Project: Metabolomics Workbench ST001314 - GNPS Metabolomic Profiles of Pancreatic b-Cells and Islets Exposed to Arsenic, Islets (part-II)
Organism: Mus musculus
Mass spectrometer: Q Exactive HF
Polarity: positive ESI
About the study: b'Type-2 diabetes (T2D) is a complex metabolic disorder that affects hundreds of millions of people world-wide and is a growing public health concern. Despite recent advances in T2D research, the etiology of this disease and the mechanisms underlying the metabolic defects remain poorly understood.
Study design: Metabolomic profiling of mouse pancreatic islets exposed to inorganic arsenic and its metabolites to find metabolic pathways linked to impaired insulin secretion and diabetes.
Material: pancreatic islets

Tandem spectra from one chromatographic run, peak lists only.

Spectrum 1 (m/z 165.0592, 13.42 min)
- top (above 70% of base peak): 84.960
- high (30-70%): 120.020
- mid (10-30%): 102.970,104.948,106.964,121.016
- low (below 10%): 56.965,58.943,69.983,70.980,74.938,75.945,87.994,88.990,91.939,92.948,102.009,103.005,104.963,105.965,106.004,107.000,116.986,119.019,120.943,120.981,122.958,125.039,134.036,134.996,135.031,138.030,138.953,139.027,151.971,152.969

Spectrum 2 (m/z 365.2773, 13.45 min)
- top (above 70% of base peak): 365.280
- high (30-70%): 126.052,262.214,307.271
- mid (10-30%): 240.232
- low (below 10%): 90.976,151.151,183.175,203.053,204.186,220.276,224.191,240.283,262.273,263.216,276.066,295.089,307.348,308.277,333.199,351.151

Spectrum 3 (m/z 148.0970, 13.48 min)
- top (above 70% of base peak): 84.960
- mid (10-30%): 102.970
- low (below 10%): 88.075,105.070,107.086,116.985,120.981,121.101,133.100,134.996,148.094

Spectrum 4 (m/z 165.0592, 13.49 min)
- top (above 70% of base peak): 84.960
- high (30-70%): 120.020
- mid (10-30%): 102.970,104.948,106.964,121.016
- low (below 10%): 56.965,69.983,70.980,74.937,75.945,87.993,88.990,91.940,92.948,102.009,103.005,104.963,105.965,106.004,107.000,111.080,116.986,118.964,119.019,120.943,120.981,122.958,125.039,134.036,134.996,135.032,138.030,138.954,139.027,152.969

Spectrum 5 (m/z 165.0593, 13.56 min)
- top (above 70% of base peak): 84.960
- high (30-70%): 120.020
- mid (10-30%): 102.970,104.948,106.964,121.016
- low (below 10%): 56.965,58.943,69.983,70.980,74.938,87.993,88.990,91.939,92.948,102.009,103.005,104.963,105.965,106.004,107.000,116.986,118.963,119.019,120.943,120.981,122.958,125.039,134.036,134.960,134.996,138.031,138.954,139.027,151.971,152.969

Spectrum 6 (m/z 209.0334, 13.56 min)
- top (above 70% of base peak): 84.960
- mid (10-30%): 102.970,162.996
- low (below 10%): 95.086,97.065,98.986,100.958,101.986,107.085,116.985,116.998,120.981,121.102,125.096,131.002,134.998,135.117,144.948,144.990,149.012,153.128,162.959,177.007,181.005,195.020

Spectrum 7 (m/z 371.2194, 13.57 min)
- top (above 70% of base peak): 339.194,357.203
- low (below 10%): 90.975,135.115,142.169,219.152,340.187,358.197

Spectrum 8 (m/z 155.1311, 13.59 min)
- top (above 70% of base peak): 113.019
- high (30-70%): 141.014
- mid (10-30%): 60.081,106.943,108.959,127.034
- low (below 10%): 75.935,77.941,80.993,90.903,90.949,93.935,94.944,95.008,99.003,108.990,111.023,118.944,120.959,122.930,122.974,123.003,124.954,126.970,127.001,136.953,140.941,142.018

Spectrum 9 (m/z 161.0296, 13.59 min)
- top (above 70% of base peak): 115.015,129.030
- high (30-70%): 127.035
- mid (10-30%): 96.937,113.019,133.025,146.973,147.041
- low (below 10%): 68.982,83.930,86.993,88.022,95.007,97.004,101.009,102.948,103.939,105.003,114.948,119.017,119.086,119.951,128.964,129.007,130.943,132.958,133.064,133.101,137.029,147.016,159.013,161.031

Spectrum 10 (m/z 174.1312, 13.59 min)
- top (above 70% of base peak): 174.128
- high (30-70%): 98.959,160.014
- mid (10-30%): 132.081,161.010
- low (below 10%): 57.070,81.945,84.944,88.021,96.965,99.955,100.938,114.964,116.967,117.966,118.067,118.963,122.009,128.935,130.982,131.982,132.979,142.004,142.949,144.081,144.998,145.088,145.998,146.944,146.994,157.998,158.097,159.015,159.104,160.088,160.961

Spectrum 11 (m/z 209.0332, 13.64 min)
- top (above 70% of base peak): 84.960
- mid (10-30%): 102.970,162.996
- low (below 10%): 98.987,100.958,101.987,116.985,116.998,120.980,121.102,134.997,135.117,144.948,144.990,149.012,153.129,162.959,177.008,181.004

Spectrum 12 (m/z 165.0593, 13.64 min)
- top (above 70% of base peak): 84.960
- high (30-70%): 120.020
- mid (10-30%): 102.970,104.948,106.964,121.016
- low (below 10%): 56.965,58.943,69.983,70.980,74.937,87.994,88.990,91.939,92.948,102.009,103.005,104.963,105.965,106.004,107.000,116.986,118.964,119.019,120.943,120.981,122.958,125.039,134.035,134.960,134.996,138.030,138.953,139.027,151.971,152.969
